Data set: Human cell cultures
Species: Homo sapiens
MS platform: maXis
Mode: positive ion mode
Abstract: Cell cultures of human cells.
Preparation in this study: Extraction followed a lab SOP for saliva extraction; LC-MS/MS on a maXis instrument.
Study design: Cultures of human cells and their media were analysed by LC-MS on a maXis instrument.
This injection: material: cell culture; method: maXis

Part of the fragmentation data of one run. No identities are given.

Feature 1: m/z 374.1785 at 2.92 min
84.047   12 | 102.094   11 |
116.068   21 | 120.079   14 |
123.113   12 | 128.056   13 |
129.053   14 | 174.029   12 |
174.057   18 | 175.060   12 |
177.108   15 | 186.094   15 |
196.068   16 | 199.081   17 |
205.079   13 | 210.046   26 |
216.063   16 | 231.111   15 |
245.097   13 | 253.134   82 |
254.139   32 | 263.123   11 |
274.071   17 | 291.063   17 |
309.123   29 | 310.130   19 |
331.109   100 | 332.105   20

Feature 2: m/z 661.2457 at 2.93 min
128.055   2 | 160.043   5 |
174.058   20 | 175.061   2 |
177.104   4 | 263.122   6 |
309.126   100 | 310.130   18 |
311.127   6 | 353.117   22 |
354.123   4

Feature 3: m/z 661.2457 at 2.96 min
160.042   5 | 174.058   20 |
175.060   2 | 177.102   4 |
263.121   7 | 309.126   100 |
310.129   16 | 311.124   5 |
353.113   26 | 354.116   5

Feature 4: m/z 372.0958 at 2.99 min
116.066   10 | 136.077   10 |
162.083   11 | 174.026   10 |
174.051   12 | 175.024   10 |
177.101   21 | 192.022   12 |
193.033   9 | 194.047   13 |
199.976   16 | 210.040   38 |
211.046   10 | 231.114   19 |
231.148   9 | 233.012   12 |
252.082   19 | 253.146   13 |
261.045   15 | 264.994   11 |
273.054   18 | 291.065   48 |
309.125   100 | 310.127   15 |
311.125   12 | 331.109   14 |
348.033   17 | 365.070   9

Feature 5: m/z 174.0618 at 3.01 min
128.051   23 | 129.056   16 |
131.935   20 | 146.060   4 |
148.975   11 | 150.953   10 |
174.058   100

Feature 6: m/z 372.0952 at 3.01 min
100.039   32 | 114.036   32 |
115.073   24 | 160.045   93 |
174.068   76 | 177.105   59 |
186.094   17 | 192.033   70 |
193.014   17 | 210.045   100 |
211.048   41 | 225.030   24 |
228.053   23 | 231.151   21 |
239.083   20 | 247.077   25 |
247.097   17 | 253.130   33 |
263.120   38 | 273.054   80 |
291.064   79 | 305.123   24 |
309.126   84 | 310.125   37 |
311.129   18 | 328.099   29 |
331.103   79 | 366.089   26

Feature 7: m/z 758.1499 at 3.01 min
94.066   25 | 123.833   25 |
177.021   25 | 192.012   73 |
230.146   41 | 230.173   27 |
231.159   43 | 238.000   46 |
245.028   25 | 284.062   54 |
289.024   70 | 290.027   34 |
291.019   62 | 301.991   35 |
307.037   51 | 310.122   26 |
363.056   41 | 364.059   28 |
365.036   25 | 470.119   27 |
514.177   31 | 515.217   25 |
520.167   25 | 526.206   27 |
592.182   100 | 593.191   52 |
636.169   41 | 637.171   39

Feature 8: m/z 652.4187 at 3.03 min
133.074   5 | 160.042   17 |
164.047   5 | 175.126   5 |
177.114   10 | 201.104   5 |
218.062   6 | 219.134   4 |
266.171   3 | 309.121   7 |
311.062   7 | 331.104   6 |
347.168   4 | 353.130   14 |
354.107   4 | 432.245   6 |
455.109   3 | 485.299   3 |
504.321   3 | 525.138   4 |
582.277   5 | 628.813   8 |
634.247   4 | 635.388   40 |
636.402   5 | 637.427   4 |
639.978   4 | 652.415   100

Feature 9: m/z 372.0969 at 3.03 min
91.054   27 | 130.069   31 |
160.043   69 | 174.025   7 |
175.066   18 | 177.105   35 |
178.119   18 | 192.035   100 |
193.040   41 | 195.049   13 |
210.043   71 | 213.097   13 |
229.072   19 | 269.094   16 |
273.058   37 | 288.988   16 |
290.985   17 | 291.030   12 |
291.065   70 | 291.188   7 |
292.064   23 | 301.095   23 |
309.126   62 | 331.119   12 |
331.897   6 | 331.929   3 |
348.011   33 | 370.252   13

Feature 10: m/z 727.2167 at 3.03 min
158.051   5 | 160.046   9 |
174.059   13 | 178.093   6 |
199.088   8 | 203.037   5 |
253.131   56 | 254.136   14 |
255.132   7 | 266.088   6 |
273.057   10 | 287.104   6 |
293.075   5 | 309.127   15 |
331.108   44 | 332.111   6 |
353.120   15 | 354.117   14 |
355.131   6 | 371.134   5 |
375.101   100 | 375.170   7 |
376.103   21 | 377.099   12 |
382.108   5 | 425.105   6 |
466.124   8 | 658.001   6

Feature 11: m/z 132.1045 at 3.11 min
86.098   100 | 113.962   12 |
116.973   11 | 132.104   67

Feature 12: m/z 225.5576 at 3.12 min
114.035   42 | 115.046   21 |
135.044   20 | 136.078   53 |
140.991   24 | 144.077   19 |
155.998   24 | 160.042   100 |
161.030   18 | 175.004   23 |
175.058   22 | 177.002   22 |
184.958   32 | 184.986   37 |
190.972   18 | 196.040   25 |
198.020   29 | 202.026   17 |
205.015   23 | 205.036   25 |
206.039   29 | 207.033   31 |
208.005   23 | 208.056   20 |
214.046   99 | 214.985   28 |
215.025   52 | 216.036   17

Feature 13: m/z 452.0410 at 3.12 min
91.055   72 | 101.073   56 |
121.100   35 | 160.043   100 |
174.061   33 | 191.995   36 |
193.967   32 | 211.977   73 |
222.984   40 | 223.977   37 |
230.013   38 | 231.996   40 |
240.989   35 | 242.013   31 |
247.987   50 | 248.982   42 |
259.965   42 | 275.013   40 |
278.002   47 | 284.054   57 |
285.008   36 | 291.018   35 |
302.004   34 | 305.021   38 |
328.076   43 | 363.043   47 |
381.041   34 | 438.019   33

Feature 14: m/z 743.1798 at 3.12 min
157.099   30 | 160.042   41 |
174.060   25 | 175.066   40 |
210.049   36 | 223.042   27 |
247.075   33 | 251.027   25 |
273.056   39 | 291.064   99 |
309.121   48 | 353.116   100 |
354.119   30 | 388.220   33 |
392.068   31 | 422.146   30 |
426.104   38 | 466.135   38 |
540.148   59 | 582.184   32 |
583.188   27 | 584.122   34 |
622.072   34 | 655.196   96 |
656.185   66 | 699.209   31 |
703.985   25 | 740.949   36

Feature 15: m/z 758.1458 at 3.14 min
186.976   23 | 192.012   32 |
230.141   91 | 236.992   26 |
241.062   20 | 256.064   27 |
282.068   20 | 284.060   100 |
285.072   41 | 288.026   26 |
289.029   76 | 290.031   27 |
291.030   52 | 292.030   19 |
298.051   26 | 307.036   65 |
309.122   24 | 319.058   20 |
353.111   25 | 363.042   42 |
365.057   28 | 514.195   35 |
565.045   21 | 592.170   95 |
596.141   22 | 636.192   27 |
671.171   23 | 758.145   22

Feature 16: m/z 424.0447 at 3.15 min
123.114   16 | 151.983   20 |
157.949   12 | 158.077   23 |
192.012   17 | 224.993   18 |
226.998   20 | 229.099   18 |
238.004   16 | 246.984   16 |
256.067   32 | 258.038   17 |
263.054   14 | 270.037   22 |
282.105   13 | 284.058   100 |
285.056   44 | 288.953   14 |
307.006   25 | 318.049   46 |
327.107   21 | 335.067   14 |
353.144   15 | 354.126   28 |
365.094   25 | 368.011   17 |
380.049   12 | 383.061   17

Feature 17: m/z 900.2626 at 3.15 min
114.035   8 | 160.045   25 |
174.065   8 | 175.064   17 |
244.144   9 | 263.117   8 |
265.121   8 | 273.058   18 |
279.215   7 | 291.058   8 |
309.125   49 | 353.120   100 |
354.125   12 | 355.123   14 |
367.089   9 | 425.092   12 |
540.156   17 | 581.171   15 |
584.109   8 | 585.163   8 |
643.722   8 | 699.189   18 |
743.164   40 | 744.169   8 |
745.170   11 | 760.051   11 |
803.351   8 | 874.064   9

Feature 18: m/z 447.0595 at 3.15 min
128.056   27 | 185.000   20 |
191.997   24 | 204.986   21 |
227.948   15 | 243.030   16 |
256.067   100 | 257.074   29 |
265.025   20 | 269.038   25 |
271.036   17 | 282.064   16 |
283.103   19 | 284.057   42 |
285.083   29 | 289.994   19 |
291.033   19 | 301.038   17 |
318.046   20 | 319.056   16 |
320.010   17 | 320.051   19 |
328.042   22 | 362.051   19 |
377.085   16 | 379.061   16 |
380.053   31 | 384.053   16

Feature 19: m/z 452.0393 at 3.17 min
165.001   40 | 168.970   36 |
182.004   34 | 197.997   34 |
210.014   41 | 211.011   29 |
211.979   41 | 230.018   31 |
230.140   67 | 242.988   32 |
255.002   31 | 260.032   40 |
270.994   36 | 276.982   32 |
284.061   100 | 285.073   33 |
291.037   31 | 291.136   44 |
308.039   30 | 319.022   35 |
337.029   47 | 353.110   37 |
361.016   32 | 364.053   33 |
365.047   50 | 367.048   62 |
424.042   33 | 450.242   31

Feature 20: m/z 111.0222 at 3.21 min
87.006   29 | 89.004   39 |
97.010   31 | 99.014   100 |
100.013   67 | 109.017   34

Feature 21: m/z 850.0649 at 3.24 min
183.952   15 | 227.900   14 |
243.127   14 | 254.864   16 |
254.968   14 | 255.112   14 |
258.047   14 | 261.899   14 |
268.141   15 | 288.100   17 |
329.090   12 | 489.295   12 |
505.967   14 | 527.907   14 |
528.235   12 | 672.742   16 |
675.973   14 | 676.977   13 |
695.981   16 | 720.692   25 |
730.484   14 | 756.225   12 |
771.302   17 | 795.659   21 |
808.005   100 | 809.003   21 |
839.685   15 | 848.101   20

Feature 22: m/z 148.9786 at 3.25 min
116.970   26 | 126.971   17 |
129.978   35 | 130.004   30 |
130.969   20 | 131.055   25 |
148.976   100

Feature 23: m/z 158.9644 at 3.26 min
90.951   31 | 95.051   24 |
97.122   20 | 100.941   21 |
124.948   28 | 128.952   100 |
129.064   5 | 129.121   13 |
135.950   20 | 140.966   22 |
141.959   14 | 146.964   26 |
148.985   22 | 153.955   63

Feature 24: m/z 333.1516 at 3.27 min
136.085   43 | 157.068   51 |
173.075   60 | 190.090   78 |
191.084   39 | 215.116   100 |
216.086   46 | 216.125   53 |
225.044   37 | 226.090   43 |
230.890   39 | 231.890   44 |
232.108   47 | 233.044   43 |
252.100   42 | 269.139   30 |
270.120   38 | 271.145   44 |
287.162   41 | 289.148   37 |
291.062   46 | 291.133   47 |
315.121   40 | 315.202   46 |
316.143   47 | 323.227   58 |
331.022   46 | 331.199   88

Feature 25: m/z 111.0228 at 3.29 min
88.008   100 | 90.017   56 |
93.041   81 | 99.016   77 |
101.009   89 | 104.959   55 |
111.021   52

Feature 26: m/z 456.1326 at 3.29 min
114.038   4 | 122.026   7 |
148.078   7 | 160.044   100 |
161.045   8 | 176.073   23 |
202.024   4 | 202.110   6 |
203.081   4 | 211.143   4 |
216.134   4 | 219.017   3 |
220.046   10 | 222.048   3 |
254.999   4 | 279.010   5 |
279.085   5 | 284.195   3 |
297.091   39 | 308.058   3 |
310.112   4 | 335.103   21 |
336.098   3 | 393.679   4 |
425.229   4 | 448.770   4 |
454.110   4 | 456.128   15

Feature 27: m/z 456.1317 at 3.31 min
91.037   3 | 122.027   10 |
124.025   2 | 148.081   2 |
160.044   100 | 161.046   12 |
162.037   5 | 176.072   41 |
177.076   3 | 179.045   2 |
180.048   2 | 194.138   3 |
203.086   2 | 217.063   7 |
220.040   5 | 279.080   6 |
279.126   2 | 283.000   2 |
297.093   34 | 298.092   6 |
315.827   2 | 317.110   2 |
335.107   14 | 336.105   5 |
365.013   3 | 374.970   2 |
376.901   3 | 456.131   21

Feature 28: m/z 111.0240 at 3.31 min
88.026   90 | 98.007   69 |
100.015   84 | 109.022   100

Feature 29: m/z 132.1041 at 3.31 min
86.095   42 | 88.008   13 |
89.001   9 | 98.008   14 |
109.023   15 | 109.949   6 |
110.005   7 | 111.023   19 |
112.020   10 | 112.961   3 |
113.966   8 | 114.956   8 |
114.991   9 | 115.966   12 |
116.976   14 | 118.967   12 |
120.023   17 | 120.960   3 |
132.105   100

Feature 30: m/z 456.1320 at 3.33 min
98.059   3 | 114.036   4 |
122.028   10 | 133.044   4 |
140.114   3 | 149.080   3 |
160.044   100 | 161.043   6 |
162.040   7 | 176.072   23 |
177.076   3 | 189.070   3 |
203.078   6 | 217.063   10 |
218.074   4 | 220.043   7 |
258.984   3 | 297.090   32 |
301.128   4 | 304.997   3 |
335.102   11 | 336.112   7 |
342.875   3 | 373.891   3 |
375.887   3 | 381.833   3 |
437.218   3 | 456.128   17

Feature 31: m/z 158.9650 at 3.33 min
88.039   27 | 106.983   24 |
117.936   22 | 128.952   46 |
140.951   23 | 146.963   100 |
150.977   27 | 153.957   20 |
158.965   30

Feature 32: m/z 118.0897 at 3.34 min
117.960   14 | 118.068   32 |
118.087   100 | 118.127   14

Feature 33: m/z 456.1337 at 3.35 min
76.021   4 | 114.039   4 |
122.030   11 | 125.094   6 |
148.077   10 | 151.061   6 |
160.001   5 | 160.044   100 |
161.047   18 | 162.041   5 |
163.042   5 | 176.071   28 |
177.074   8 | 202.032   10 |
220.046   11 | 221.053   8 |
239.130   6 | 297.095   31 |
298.097   14 | 299.096   6 |
323.228   8 | 327.183   5 |
335.106   23 | 336.109   5 |
378.902   7 | 385.444   4 |
399.087   5 | 404.321   6

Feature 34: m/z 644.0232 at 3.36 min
102.058   100 | 120.085   34 |
189.086   27 | 201.128   40 |
207.009   29 | 280.106   36 |
284.087   20 | 345.778   21 |
348.008   17 | 364.717   22 |
391.759   30 | 413.200   32 |
415.244   24 | 432.259   21 |
465.055   27 | 513.333   12 |
535.242   35 | 541.240   23 |
542.748   24 | 546.670   17 |
580.706   27 | 599.272   54 |
605.592   31 | 614.013   15 |
615.366   16 | 623.891   19 |
628.283   22 | 641.821   80

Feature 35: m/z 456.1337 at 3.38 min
114.038   7 | 116.068   4 |
122.026   9 | 160.043   100 |
161.046   23 | 162.040   4 |
164.046   4 | 170.906   6 |
175.880   3 | 176.071   38 |
213.060   4 | 220.043   10 |
221.047   4 | 221.138   4 |
272.098   5 | 279.082   9 |
297.092   44 | 298.095   4 |
299.092   6 | 335.105   18 |
335.137   4 | 336.099   5 |
354.031   4 | 354.256   4 |
356.951   5 | 376.415   4 |
413.930   4 | 456.134   17

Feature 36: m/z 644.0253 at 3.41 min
167.086   38 | 194.206   13 |
202.116   29 | 226.118   28 |
230.117   19 | 233.143   19 |
275.216   4 | 294.147   25 |
305.766   8 | 316.157   15 |
321.787   28 | 348.065   19 |
373.712   16 | 413.278   28 |
426.928   20 | 434.959   10 |
484.062   20 | 493.518   31 |
518.793   7 | 531.841   22 |
544.254   26 | 558.004   13 |
598.714   22 | 638.689   36 |
644.017   100

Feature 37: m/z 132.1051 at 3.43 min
86.097   100 | 112.023   26 |
113.964   23 | 132.102   50

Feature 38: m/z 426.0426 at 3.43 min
97.071   30 | 101.066   28 |
147.193   4 | 156.007   100 |
173.990   34 | 208.831   31 |
214.110   23 | 230.000   22 |
235.044   14 | 251.785   34 |
259.131   36 | 259.846   4 |
263.149   33 | 266.798   16 |
285.790   23 | 304.930   37 |
305.060   6 | 311.024   10 |
315.092   12 | 318.920   8 |
329.018   42 | 341.826   17 |
359.245   14 | 367.933   22 |
379.825   16 | 380.867   8 |
426.045   43

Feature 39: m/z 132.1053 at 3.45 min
86.097   55 | 113.969   11 |
117.958   5 | 118.965   4 |
132.102   100

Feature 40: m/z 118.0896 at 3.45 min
94.247   4 | 106.184   11 |
118.087   100

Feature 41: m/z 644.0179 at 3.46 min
194.050   47 | 216.138   64 |
235.110   52 | 268.018   94 |
270.028   50 | 312.162   60 |
318.181   81 | 320.934   73 |
346.032   64 | 375.087   88 |
395.005   100 | 411.756   33 |
421.052   66 | 433.166   60 |
441.256   48 | 462.821   76 |
502.205   51 | 516.917   45 |
539.942   45 | 549.320   45 |
567.903   52 | 589.979   56 |
597.020   59 | 623.875   57 |
623.924   36 | 641.491   12

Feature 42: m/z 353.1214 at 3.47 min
100.038   24 | 113.107   21 |
115.025   20 | 116.075   23 |
128.057   18 | 136.072   21 |
139.089   21 | 160.043   99 |
174.060   87 | 177.109   15 |
186.941   16 | 211.063   18 |
218.043   17 | 220.039   14 |
245.098   21 | 257.090   14 |
260.111   16 | 261.024   32 |
263.107   15 | 273.087   25 |
274.112   41 | 305.024   20 |
309.124   100 | 310.132   14 |
330.934   27 | 335.841   14 |
351.188   15 | 353.123   43

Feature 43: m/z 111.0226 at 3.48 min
87.006   56 | 88.007   33 |
91.113   9 | 98.941   45 |
100.014   100 | 100.961   15 |
106.018   55 | 109.016   50

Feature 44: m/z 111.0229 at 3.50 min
79.016   73 | 88.025   100 |
97.014   42 | 97.025   55 |
99.014   70 | 100.012   44 |
107.951   51

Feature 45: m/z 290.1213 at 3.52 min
123.114   2 | 132.103   2 |
145.053   2 | 162.025   2 |
168.058   2 | 168.079   2 |
184.074   4 | 197.062   21 |
198.060   5 | 202.114   2 |
205.864   2 | 210.938   2 |
226.033   3 | 239.168   3 |
249.972   2 | 250.969   2 |
253.170   2 | 253.237   2 |
255.075   7 | 255.160   2 |
272.030   3 | 272.269   2 |
272.955   2 | 283.872   2 |
290.119   100

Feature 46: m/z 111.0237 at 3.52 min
87.004   3 | 90.505   17 |
91.505   7 | 96.007   19 |
98.512   32 | 99.516   100 |
100.513   34 | 108.524   29 |
109.518   18 | 111.022   25

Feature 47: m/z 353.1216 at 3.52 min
100.042   23 | 128.052   26 |
128.066   19 | 158.025   15 |
160.042   58 | 161.043   12 |
164.055   11 | 171.029   21 |
174.061   35 | 175.053   10 |
176.067   15 | 189.159   11 |
197.065   23 | 208.904   20 |
221.122   12 | 229.128   17 |
257.101   17 | 261.021   15 |
263.118   11 | 273.084   15 |
285.134   13 | 292.919   12 |
309.128   100 | 310.130   21 |
311.122   25 | 328.889   20 |
330.825   18 | 342.114   13

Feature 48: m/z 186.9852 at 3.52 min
116.957   29 | 116.969   27 |
117.967   13 | 120.972   37 |
127.096   28 | 134.955   15 |
136.951   19 | 143.997   13 |
145.929   32 | 159.963   25 |
161.102   22 | 163.110   60 |
163.965   100 | 171.133   32 |
181.976   17 | 186.988   35

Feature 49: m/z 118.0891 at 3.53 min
94.942   100

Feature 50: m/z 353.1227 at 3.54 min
128.050   12 | 142.999   11 |
160.042   62 | 162.037   21 |
164.058   15 | 174.060   50 |
177.106   15 | 185.072   11 |
214.036   10 | 217.066   38 |
229.139   12 | 230.075   13 |
235.072   12 | 242.853   12 |
257.092   10 | 261.026   20 |
263.119   17 | 271.078   12 |
272.786   11 | 273.089   26 |
293.937   14 | 299.171   17 |
309.126   100 | 309.238   13 |
310.124   10 | 317.197   15 |
335.112   18 | 353.122   61

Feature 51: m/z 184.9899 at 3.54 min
91.055   23 | 97.069   22 |
99.954   24 | 100.942   21 |
109.065   18 | 109.938   28 |
110.976   20 | 113.062   19 |
114.958   74 | 116.970   18 |
117.074   21 | 117.980   43 |
126.965   4 | 132.963   20 |
142.995   14 | 143.957   82 |
143.997   18 | 145.100   19 |
145.957   26 | 148.965   40 |
161.969   100 | 179.986   31 |
180.022   15
